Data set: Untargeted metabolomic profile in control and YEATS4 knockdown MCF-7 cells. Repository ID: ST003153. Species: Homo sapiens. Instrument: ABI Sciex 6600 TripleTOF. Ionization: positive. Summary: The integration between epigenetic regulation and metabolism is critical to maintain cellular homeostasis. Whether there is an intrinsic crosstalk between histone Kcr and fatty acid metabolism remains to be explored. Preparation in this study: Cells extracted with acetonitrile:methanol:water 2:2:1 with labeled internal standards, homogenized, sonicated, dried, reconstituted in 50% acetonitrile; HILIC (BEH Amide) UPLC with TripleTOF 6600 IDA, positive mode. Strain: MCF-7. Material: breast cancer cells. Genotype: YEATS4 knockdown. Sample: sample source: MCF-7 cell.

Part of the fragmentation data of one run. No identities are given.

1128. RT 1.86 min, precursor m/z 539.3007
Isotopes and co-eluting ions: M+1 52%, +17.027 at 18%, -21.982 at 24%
m/e	intensity
89.063	50
98.987	50
129.075	25
133.083	25
149.061	50
155.013	100
175.149	50
183.122	50
185.138	50
187.113	25
203.146	25
205.104	25
209.139	25
211.038	25
211.148	25
213.166	25
215.190	25
218.171	25
221.120	25
223.068	25
224.070	50
227.188	75
229.052	25
241.155	25
251.189	25
269.241	50
281.069	50
282.062	50
283.059	100
284.060	75
293.235	50
311.252	100
367.335	50
385.288	75
418.038	50
434.967	50

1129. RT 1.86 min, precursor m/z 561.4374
m/e	intensity
89.065	100
107.085	50
110.849	50
121.836	50
127.080	50
177.102	50
195.123	50
350.301	43
350.732	43
351.104	43
352.342	43
355.136	43
359.831	43
360.170	43
367.337	50
367.820	43
368.108	43
370.923	43
373.062	43
375.977	43
377.144	43
385.283	50
389.299	50
397.418	50
403.696	43
404.764	43
405.013	43
406.216	43
406.882	50
417.045	50
417.312	50
433.365	50
521.301	50
536.351	50
539.294	50
544.286	50

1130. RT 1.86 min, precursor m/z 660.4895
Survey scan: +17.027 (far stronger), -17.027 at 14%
m/e	intensity
87.062	14
121.107	7
128.163	7
133.086	7
184.080	34
220.801	7
283.248	7
360.960	7
363.860	6
365.731	6
378.972	6
381.033	6
382.290	7
437.268	6
439.923	6
445.007	6
447.498	6
448.762	6
450.312	6
451.335	6
451.768	6
456.467	6
457.762	6
462.015	6
467.371	6
471.952	6
473.299	6
474.759	6
478.317	6
479.246	6
482.473	6
519.455	100
559.795	7
561.339	7
600.094	7
642.410	7

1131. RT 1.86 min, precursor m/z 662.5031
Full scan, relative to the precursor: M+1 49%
m/e	intensity
71.088	3
184.078	34
280.278	3
408.272	3
519.464	10
521.478	100
662.505	9

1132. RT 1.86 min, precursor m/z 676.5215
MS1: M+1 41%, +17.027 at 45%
m/e	intensity
184.080	100
676.523	35

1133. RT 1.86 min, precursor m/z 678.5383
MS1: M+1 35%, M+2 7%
m/e	intensity
184.080	100
678.531	39

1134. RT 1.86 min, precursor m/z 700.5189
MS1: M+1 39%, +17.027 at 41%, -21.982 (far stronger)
m/e	intensity
146.987	2
184.082	78
517.439	2
641.438	7
678.538	100
700.517	24

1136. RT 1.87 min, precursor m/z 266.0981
m/e	intensity
56.953	5
97.068	11
101.030	5
103.040	5
120.082	5
124.015	5
131.033	5
136.065	100
150.071	5
159.053	5
161.090	5
163.078	5
174.043	5
175.058	5
175.194	5
178.046	5
178.898	5
181.093	5
185.138	5
190.114	5
193.108	5
194.052	5
194.997	5
196.070	5
197.247	5
197.972	5
201.976	5
206.855	5
209.033	5
217.862	5
219.223	5
232.155	5
236.153	5
237.169	5
238.094	5
251.165	5

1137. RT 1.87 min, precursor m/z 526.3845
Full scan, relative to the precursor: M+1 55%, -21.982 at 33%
m/e	intensity
89.061	40
107.057	20
131.033	20
136.071	20
140.920	20
159.095	40
187.090	20
188.073	100
205.110	40
221.103	20
224.274	20
261.181	20
266.098	20
320.869	17
327.076	17
327.854	17
328.101	17
330.314	17
332.282	17
333.946	17
334.267	17
337.293	40
343.696	17
346.050	17
350.246	17
350.867	17
354.279	20
359.938	20
375.321	20
376.326	17
378.122	17
378.951	17
379.356	17
380.265	17
404.365	20
457.480	20

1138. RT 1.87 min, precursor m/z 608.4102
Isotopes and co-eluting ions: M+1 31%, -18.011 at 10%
m/e	intensity
45.038	10
89.061	48
133.088	100
135.107	10
169.018	10
170.211	10
175.103	19
177.126	19
184.076	29
184.798	10
187.055	10
188.066	10
200.187	10
221.156	10
265.182	10
309.210	19
353.187	10
372.118	8
372.410	8
374.341	8
375.925	8
377.095	8
392.138	10
394.021	10
397.267	19
421.214	10
441.283	10
445.345	10
458.063	10
459.291	10
467.392	10
475.111	10
551.860	10
591.382	84
592.705	10
608.413	19

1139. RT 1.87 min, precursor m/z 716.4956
m/e	intensity
184.078	44
575.529	100
657.418	10
716.490	18

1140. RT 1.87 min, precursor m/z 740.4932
m/e	intensity
71.074	3
82.963	3
86.098	3
101.095	3
103.868	3
115.084	3
146.987	6
184.084	18
205.191	3
228.803	3
313.279	6
427.409	3
435.336	3
454.305	3
502.327	3
540.718	2
541.039	2
541.944	2
543.431	3
547.280	2
551.068	2
557.497	3
571.477	3
575.526	71
599.523	100
623.207	3
657.414	11
667.444	3
681.478	11
696.502	3
700.529	3
706.567	3
716.486	25
726.520	6
727.521	3
733.594	3

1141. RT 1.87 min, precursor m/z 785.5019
m/e	intensity
71.076	2
86.098	4
88.898	2
96.854	2
104.115	2
184.080	100
185.084	17
185.833	2
186.086	2
262.065	2
274.187	2
286.181	2
298.041	2
362.299	2
385.297	2
395.487	2
434.346	2
444.720	2
450.303	2
462.317	2
519.227	2
565.703	2
568.685	2
598.450	2
599.540	7
641.441	4
643.568	4
644.563	17
663.493	2
681.448	2
700.503	20
705.552	4
724.431	2
727.524	4
740.550	16
783.212	4

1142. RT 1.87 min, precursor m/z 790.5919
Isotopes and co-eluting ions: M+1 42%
m/e	intensity
45.069	4
97.097	4
123.897	4
128.068	4
184.082	100
185.084	12
186.095	8
242.258	4
285.233	4
339.299	8
385.432	4
452.315	4
481.812	4
506.497	4
559.602	4
564.243	4
567.211	4
616.147	4
626.565	4
644.538	4
649.554	50
663.471	4
678.505	4
700.517	16
726.532	8
730.575	4
744.464	4
753.452	4
756.595	12
758.603	4
772.582	20
773.575	4
782.571	4
784.629	4
785.625	66
786.937	4

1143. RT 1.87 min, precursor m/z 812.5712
m/e	intensity
81.924	8
100.086	8
134.012	8
184.076	100
186.086	24
243.974	8
251.891	8
262.056	16
263.060	8
264.103	8
361.283	32
452.205	8
452.348	8
480.859	8
484.296	8
502.308	24
548.405	8
649.550	16
649.976	8
653.589	16
668.472	16
671.582	24
700.279	8
700.536	8
727.539	48
731.445	8
732.552	16
752.557	8
753.502	16
754.556	16
756.568	16
758.595	8
760.121	8
772.559	24
780.489	8
790.604	32

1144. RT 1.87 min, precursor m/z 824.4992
m/e	intensity
87.012	10
145.007	10
184.074	100
185.079	10
185.852	10
243.125	20
268.071	10
306.030	10
328.654	10
361.283	10
395.227	10
432.944	10
453.293	20
469.430	10
474.229	10
482.889	10
484.308	10
502.289	20
565.532	10
587.417	10
603.942	9
604.861	9
605.428	9
605.577	10
671.579	20
678.491	10
700.517	31
724.310	10
724.495	10
726.543	31
727.517	20
741.705	10
754.532	10
806.593	90
807.543	10
812.651	67

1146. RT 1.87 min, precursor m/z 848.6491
m/e	intensity
122.096	24
184.084	48
212.817	12
447.144	12
458.186	12
496.301	12
534.001	10
535.353	10
555.382	12
622.438	10
623.007	10
626.108	10
630.046	10
630.695	10
633.246	10
640.249	10
640.804	10
643.358	10
643.561	10
644.716	10
645.473	10
645.741	10
650.869	10
706.489	12
728.541	24
750.026	12
786.555	12
793.582	12
796.705	12
808.634	24
821.497	12
826.403	12
826.649	36
830.614	36
831.627	12
848.654	100

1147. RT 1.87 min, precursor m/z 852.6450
m/e	intensity
114.083	6
155.076	6
184.080	28
252.836	6
314.354	6
340.940	6
363.865	6
447.843	6
542.334	6
609.117	6
624.913	5
627.096	5
627.519	5
630.116	6
631.072	5
634.134	5
636.532	5
637.819	5
645.438	5
646.395	5
647.489	5
648.147	5
648.401	5
677.572	6
678.509	6
706.556	6
728.510	6
754.571	11
793.578	6
822.577	6
824.598	6
834.624	17
835.501	11
836.745	6
848.658	23
852.654	100

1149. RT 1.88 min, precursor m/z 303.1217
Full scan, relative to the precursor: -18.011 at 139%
m/e	intensity
70.069	50
101.870	50
132.052	50
169.104	100
197.103	43
198.071	43
199.166	50
200.175	43
201.065	43
203.073	43
205.251	43
207.116	43
213.158	43
214.111	100
216.096	43
217.906	43
222.982	43
224.081	50
227.167	43
227.839	43
229.097	43
229.833	43
235.221	43
235.747	43
236.144	43
238.231	43
240.751	43
241.288	43
242.101	100
269.099	43
271.962	43
272.876	43
273.913	43
285.125	100
299.854	50
303.124	50

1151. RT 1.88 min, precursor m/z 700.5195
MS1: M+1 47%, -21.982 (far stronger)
m/e	intensity
67.982	1
86.101	2
146.985	14
184.077	5
221.095	1
263.991	1
281.057	1
313.379	2
318.339	1
334.250	1
405.766	1
413.223	1
447.472	1
450.295	1
472.288	2
495.460	3
498.527	1
517.442	16
537.485	1
550.145	1
559.530	1
593.842	1
641.446	27
700.518	100

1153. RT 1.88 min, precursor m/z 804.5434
m/e	intensity
104.110	3
118.153	3
125.007	3
184.078	100
435.818	3
440.448	3
445.975	3
480.900	3
483.319	3
486.278	3
522.384	3
554.571	3
571.383	3
587.077	3
589.132	3
592.364	3
592.771	3
592.890	3
593.127	3
595.007	3
635.537	7
649.569	3
659.236	3
661.334	3
678.543	3
706.568	3
717.488	3
745.512	7
746.621	3
758.472	3
758.608	7
760.486	3
763.578	3
776.612	62
786.627	7
802.126	7

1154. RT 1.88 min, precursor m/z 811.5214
m/e	intensity
105.921	7
173.087	7
184.077	100
184.966	7
185.083	21
186.086	7
262.061	14
360.261	7
362.273	7
400.869	7
423.042	7
435.360	7
448.933	7
500.301	7
534.170	7
534.593	7
599.262	6
603.398	6
604.821	6
605.609	6
609.027	6
610.631	6
612.612	6
614.175	6
616.046	6
616.399	6
634.007	6
670.571	14
726.536	47
745.543	7
775.578	7
779.030	7
779.493	7
786.603	14
793.568	14
804.612	76

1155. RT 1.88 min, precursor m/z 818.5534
m/e	intensity
73.059	15
146.972	15
184.084	75
200.145	15
263.051	15
310.985	15
407.949	15
429.102	15
431.200	15
448.117	15
564.234	15
574.455	13
577.774	13
579.830	13
582.968	13
584.815	13
585.947	13
609.430	15
639.401	15
677.566	15
700.485	15
706.490	15
708.486	15
714.465	15
716.397	15
726.532	45
745.051	15
753.526	15
755.947	15
763.574	15
780.576	15
784.614	15
800.598	15
801.581	15
811.415	15
811.623	100

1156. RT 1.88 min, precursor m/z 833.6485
m/e	intensity
184.080	100
185.089	6
221.106	3
354.795	3
355.089	6
356.069	3
357.099	3
376.695	3
476.362	3
478.346	3
504.131	3
522.368	3
523.380	3
586.379	3
591.194	3
591.297	3
592.391	3
594.959	3
596.764	3
602.252	3
604.182	3
605.792	3
606.588	3
607.353	3
608.157	3
608.601	3
609.468	3
615.248	3
670.502	3
728.443	3
774.495	3
775.747	3
789.471	3
795.469	3
818.641	9
831.056	3

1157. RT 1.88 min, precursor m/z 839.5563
m/e	intensity
63.986	15
104.109	15
184.092	29
185.085	15
402.652	15
575.675	13
577.007	15
577.308	13
580.540	13
586.464	13
588.174	13
593.767	13
600.811	13
602.745	13
606.612	13
608.185	13
614.499	13
618.470	13
619.823	13
657.833	15
693.528	15
698.541	15
700.503	15
754.580	73
774.565	15
780.419	15
781.527	15
797.539	15
800.022	15
807.493	15
821.575	15
831.036	15
832.609	15
833.623	100
834.061	15
837.031	15

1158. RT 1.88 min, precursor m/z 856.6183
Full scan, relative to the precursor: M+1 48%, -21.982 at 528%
m/e	intensity
49.942	20
184.082	50
202.080	10
271.715	10
300.008	10
383.784	10
391.479	10
474.523	10
601.545	8
604.665	10
607.624	8
609.360	8
611.412	8
612.403	8
614.945	8
615.551	8
621.759	8
673.537	10
700.537	20
715.540	10
743.978	10
754.549	20
755.588	10
758.337	10
758.612	20
771.541	20
781.594	10
797.528	10
814.737	10
821.587	10
838.564	10
839.386	10
839.684	20
853.919	10
854.026	20
856.620	100

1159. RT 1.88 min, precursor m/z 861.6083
m/e	intensity
184.077	100
185.079	20
366.877	20
418.950	20
465.481	20
520.163	17
520.359	17
522.795	17
524.068	17
586.441	17
601.300	17
603.322	17
603.574	17
605.108	17
606.194	17
606.408	17
607.101	17
613.217	17
619.977	17
623.902	17
626.225	17
626.844	17
627.819	17
628.453	17
628.943	17
637.732	17
640.193	17
720.484	20
726.540	20
752.527	20
758.569	20
776.510	20
796.579	20
797.555	20
824.546	20
856.591	60

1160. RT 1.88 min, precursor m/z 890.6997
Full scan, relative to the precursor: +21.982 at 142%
m/e	intensity
184.075	40
217.168	20
311.320	20
339.051	20
387.341	20
624.833	17
626.383	17
626.520	17
627.474	17
628.816	17
629.207	17
630.015	17
631.359	17
638.655	17
639.802	17
644.321	17
645.331	17
653.885	17
658.947	17
668.945	17
669.902	17
671.955	17
679.554	17
682.157	17
683.950	17
685.491	17
692.403	17
712.160	20
726.506	20
770.534	20
847.668	20
854.462	20
861.649	80
865.110	20
873.559	20
890.701	100

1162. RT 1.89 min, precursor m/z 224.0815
m/e	intensity
58.995	17
81.920	17
83.064	17
86.990	35
89.061	17
91.058	52
92.877	15
95.074	15
103.062	17
120.087	87
128.066	15
135.036	100
136.909	15
139.116	15
141.891	15
144.079	15
144.900	15
146.929	15
147.982	15
149.075	17
150.034	17
151.049	15
151.169	15
152.009	15
161.051	15
162.023	15
163.981	15
165.059	15
167.002	15
168.071	17
168.989	15
178.072	15
179.055	17
180.117	15
182.070	15
209.099	17

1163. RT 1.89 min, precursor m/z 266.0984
m/e	intensity
41.039	2
43.018	2
45.036	2
59.055	2
73.031	2
75.047	2
78.981	2
87.044	2
93.056	2
100.076	4
101.061	2
103.041	4
105.006	2
112.024	2
115.057	2
128.071	2
131.035	4
135.032	2
136.066	100
142.035	2
148.059	2
151.098	2
154.078	2
178.072	2
196.965	2
210.118	2
223.989	2

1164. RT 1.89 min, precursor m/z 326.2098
m/e	intensity
46.943	50
52.954	50
57.069	50
59.051	100
70.029	100
88.045	100
95.087	50
97.040	50
134.155	50
136.066	100
138.095	100
179.985	50
206.116	50
211.949	43
218.136	43
223.051	43
223.982	43
225.077	50
227.011	43
233.178	43
234.194	43
235.098	50
237.130	43
241.963	43
242.094	43
242.755	43
244.875	43
246.955	43
249.227	43
250.882	43
251.056	43
252.142	43
253.241	43
255.118	43
295.246	50
319.890	50

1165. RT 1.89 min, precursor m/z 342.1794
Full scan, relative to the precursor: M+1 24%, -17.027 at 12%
m/e	intensity
40.927	33
67.058	29
68.900	29
69.070	33
78.084	29
86.098	33
98.045	33
99.926	33
136.045	33
147.072	33
163.005	33
180.111	33
199.115	33
210.171	33
226.945	33
237.139	33
238.038	33
239.099	29
242.035	29
242.760	29
243.187	29
244.785	29
246.905	29
251.976	33
252.146	33
260.879	29
264.172	29
265.120	29
265.766	29
266.966	29
273.322	33
280.132	33
282.289	100
289.321	33
324.190	33
338.084	33

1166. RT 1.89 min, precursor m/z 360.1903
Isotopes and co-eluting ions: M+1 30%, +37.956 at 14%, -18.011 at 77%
m/e	intensity
56.052	33
74.061	67
78.961	33
88.027	33
94.997	33
97.014	33
116.075	33
126.061	33
134.079	33
139.095	33
158.067	33
160.106	67
163.086	33
165.071	33
183.071	33
199.113	67
239.110	29
239.230	33
240.098	29
241.131	29
242.843	29
243.077	29
245.117	29
245.786	29
269.080	29
270.128	67
280.146	33
280.926	29
281.237	29
282.126	33
297.215	33
300.161	100
322.714	33
338.017	33
342.184	67
342.395	33

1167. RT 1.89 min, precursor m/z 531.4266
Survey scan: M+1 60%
m/e	intensity
71.090	100
73.030	50
85.106	50
105.008	100
111.120	50
129.066	50
182.957	50
195.003	100
206.088	50
218.861	50
227.110	50
332.861	43
334.700	43
335.286	43
337.278	50
338.293	43
339.134	43
347.115	43
352.142	43
372.799	50
383.456	43
387.300	43
390.201	43
395.180	43
398.094	43
400.290	43
402.305	43
408.017	43
408.414	43
409.929	43
410.672	43
418.228	50
431.364	50
444.996	50
484.343	50
489.985	50

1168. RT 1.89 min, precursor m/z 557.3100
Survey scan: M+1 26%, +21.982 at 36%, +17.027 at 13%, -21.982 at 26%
m/e	intensity
64.972	20
94.079	20
98.986	60
105.007	20
129.070	20
131.088	20
135.124	20
145.107	20
155.015	40
163.154	20
171.126	20
172.070	20
173.028	40
175.098	20
185.146	20
199.142	20
241.164	20
247.079	20
267.152	20
269.241	20
277.188	20
293.243	40
311.253	40
319.104	20
328.201	20
367.262	20
368.351	20
380.885	17
381.818	17
383.938	17
385.300	100
386.280	17
424.164	20
465.923	20
509.900	20
521.295	20

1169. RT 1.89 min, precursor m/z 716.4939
m/e	intensity
109.105	3
162.958	3
184.080	36
316.826	2
462.321	2
476.344	2
480.321	2
575.530	100
657.404	12

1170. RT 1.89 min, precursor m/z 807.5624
m/e	intensity
54.905	4
86.097	2
125.001	2
162.955	2
184.080	100
185.085	9
185.921	2
192.098	2
251.814	2
265.258	4
276.907	2
295.077	2
318.974	2
328.313	2
365.433	2
397.870	2
399.831	2
418.453	2
450.312	2
477.323	2
494.353	2
496.355	2
499.277	2
573.741	2
575.523	74
576.596	4
581.838	2
645.038	2
648.538	2
657.422	6
666.549	4
678.298	2
700.515	2
716.480	11
736.136	2
748.535	4

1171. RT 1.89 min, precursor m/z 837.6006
m/e	intensity
184.078	65
185.092	7
187.032	7
240.089	7
263.056	7
265.125	7
363.263	7
382.901	7
385.297	7
386.296	7
453.354	7
474.566	7
509.294	7
526.307	7
527.313	14
551.342	7
558.331	7
562.053	7
566.874	7
624.513	7
637.582	7
650.454	7
657.411	7
658.428	7
666.520	7
678.514	7
692.795	7
696.347	7
696.533	7
699.258	7
721.511	7
748.550	7
752.554	14
755.163	7
755.584	7
807.608	100

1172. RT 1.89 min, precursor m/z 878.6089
m/e	intensity
45.931	17
98.980	17
102.022	17
110.104	17
183.916	17
184.082	66
184.183	17
244.095	17
258.228	17
304.783	17
351.302	17
385.289	17
385.904	17
537.635	17
544.149	17
564.608	17
566.172	17
595.909	17
606.571	17
617.198	17
649.257	17
676.264	17
676.396	17
685.410	17
689.345	17
696.815	17
699.429	17
732.568	17
752.578	17
754.568	17
758.581	17
779.222	17
814.873	17
821.563	17
823.578	17
837.645	100

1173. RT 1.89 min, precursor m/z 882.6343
m/e	intensity
109.072	10
167.071	20
184.084	20
231.898	10
243.130	20
265.796	10
282.133	10
301.182	10
408.727	10
430.667	10
453.270	10
470.229	10
476.313	10
553.139	10
605.540	10
612.988	10
619.274	9
626.601	9
634.042	9
635.391	9
667.238	10
701.750	10
738.525	10
741.461	10
754.479	10
763.004	10
766.610	10
780.557	10
797.571	10
813.382	10
828.259	10
857.229	10
864.577	20
878.421	10
878.680	30
882.637	100
